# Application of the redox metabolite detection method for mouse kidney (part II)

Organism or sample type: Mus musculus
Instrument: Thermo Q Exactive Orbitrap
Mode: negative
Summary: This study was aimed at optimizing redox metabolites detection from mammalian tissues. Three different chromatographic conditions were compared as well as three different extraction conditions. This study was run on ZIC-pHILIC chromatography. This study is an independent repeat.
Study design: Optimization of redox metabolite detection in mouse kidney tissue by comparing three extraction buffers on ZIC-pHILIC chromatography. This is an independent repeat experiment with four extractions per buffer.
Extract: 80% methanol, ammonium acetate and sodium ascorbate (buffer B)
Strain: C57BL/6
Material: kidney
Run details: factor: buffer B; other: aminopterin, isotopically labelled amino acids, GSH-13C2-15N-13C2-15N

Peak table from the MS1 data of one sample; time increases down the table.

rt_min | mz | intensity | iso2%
5.36 | 399.237 | 1.6e5 | -
5.36 | 226.083 | 1.5e5 | -
5.36 | 265.044 | 1.4e5 | -
5.36 | 386.082 | 1.1e5 | -
5.36 | 235.983 | 8.7e4 | -
5.36 | 280.208 | 8.3e4 | -
5.36 | 257.240 | 7.7e4 | -
5.36 | 251.104 | 7.6e4 | -
5.36 | 267.233 | 7.0e4 | -
5.39 | 151.040 | 2.9e5 | -
5.39 | 203.104 | 2.3e5 | -
5.39 | 316.038 | 1.1e5 | -
5.39 | 283.104 | 9.2e4 | -
5.39 | 239.060 | 8.8e4 | -
5.39 | 382.551 | 8.4e4 | -
5.39 | 238.128 | 7.8e4 | -
5.39 | 235.954 | 7.2e4 | -
5.41 | 387.078 | 2.0e5 | -
5.41 | 158.017 | 1.9e5 | -
5.41 | 343.566 | 1.7e5 | -
5.41 | 763.566 | 1.5e5 | -
5.41 | 708.127 | 1.4e5 | -
5.41 | 239.140 | 1.3e5 | -
5.41 | 244.131 | 9.7e4 | -
5.41 | 294.048 | 8.7e4 | -
5.41 | 263.041 | 8.0e4 | -
5.41 | 447.224 | 7.5e4 | -
5.41 | 308.063 | 6.8e4 | -
5.44 | 291.090 | 3.6e5 | -
5.44 | 143.071 | 1.3e5 | -
5.44 | 250.039 | 1.1e5 | -
5.44 | 459.601 | 1.0e5 | -
5.44 | 290.093 | 9.6e4 | -
5.44 | 99.008 | 9.5e4 | -
5.44 | 258.921 | 9.4e4 | -
5.44 | 326.188 | 9.3e4 | -
5.44 | 100.004 | 8.4e4 | -
5.44 | 223.028 | 7.7e4 | -
5.44 | 229.036 | 7.1e4 | -
5.46 | 343.569 | 2.0e5 | -
5.46 | 155.002 | 1.9e5 | -
5.46 | 234.008 | 1.4e5 | -
5.46 | 250.145 | 1.3e5 | -
5.46 | 72.970 | 9.6e4 | -
5.49 | 146.966 | 5.0e5 | -
5.49 | 269.126 | 4.4e5 | -
5.49 | 193.062 | 2.0e5 | -
5.49 | 134.047 | 1.8e5 | -
5.49 | 297.046 | 1.5e5 | -
5.49 | 130.082 | 1.4e5 | -
5.49 | 140.978 | 9.1e4 | -
5.49 | 288.108 | 8.7e4 | -
5.49 | 213.113 | 8.7e4 | -
5.49 | 294.135 | 7.0e4 | -
5.51 | 349.081 | 2.0e5 | -
5.51 | 688.147 | 1.1e5 | -
5.51 | 198.954 | 8.4e4 | -
5.51 | 132.929 | 7.7e4 | -
5.51 | 231.045 | 6.8e4 | -
5.54 | 375.023 | 1.1e5 | -
5.54 | 125.900 | 1.0e5 | -
5.54 | 235.954 | 9.8e4 | -
5.54 | 794.560 | 8.2e4 | -
5.55 | 320.085 | 3.1e5 | -
5.56 | 215.054 | 2.4e5 | -
5.56 | 193.081 | 2.1e5 | -
5.56 | 229.048 | 2.0e5 | -
5.56 | 387.151 | 1.8e5 | -
5.56 | 130.093 | 1.6e5 | -
5.56 | 256.067 | 1.6e5 | -
5.56 | 142.087 | 1.5e5 | -
5.56 | 132.092 | 1.3e5 | -
5.56 | 131.084 | 1.1e5 | -
5.56 | 125.024 | 7.7e4 | -
5.56 | 116.929 | 7.4e4 | -
5.58 | 152.002 | 6.1e5 | -
5.58 | 235.039 | 2.3e5 | -
5.58 | 122.968 | 1.8e5 | -
5.58 | 395.137 | 1.0e5 | -
5.58 | 138.942 | 9.5e4 | -
5.58 | 117.056 | 9.5e4 | -
5.58 | 255.046 | 8.1e4 | -
5.58 | 239.077 | 8.0e4 | -
5.58 | 94.993 | 7.3e4 | -
5.58 | 241.145 | 6.6e4 | -
5.61 | 161.046 | 6.8e5 | -
5.61 | 101.024 | 5.4e5 | -
5.61 | 257.089 | 5.3e5 | -
5.61 | 172.958 | 4.8e5 | -
5.61 | 324.167 | 3.2e5 | -
5.61 | 159.030 | 2.1e5 | -
5.61 | 160.950 | 1.4e5 | -
5.61 | 308.045 | 1.3e5 | -
5.61 | 300.036 | 1.1e5 | -
5.61 | 315.057 | 9.9e4 | -
5.61 | 185.155 | 8.8e4 | -
5.61 | 318.082 | 8.8e4 | -
5.61 | 125.047 | 8.7e4 | -
5.61 | 264.018 | 7.2e4 | -
5.61 | 270.129 | 6.9e4 | -
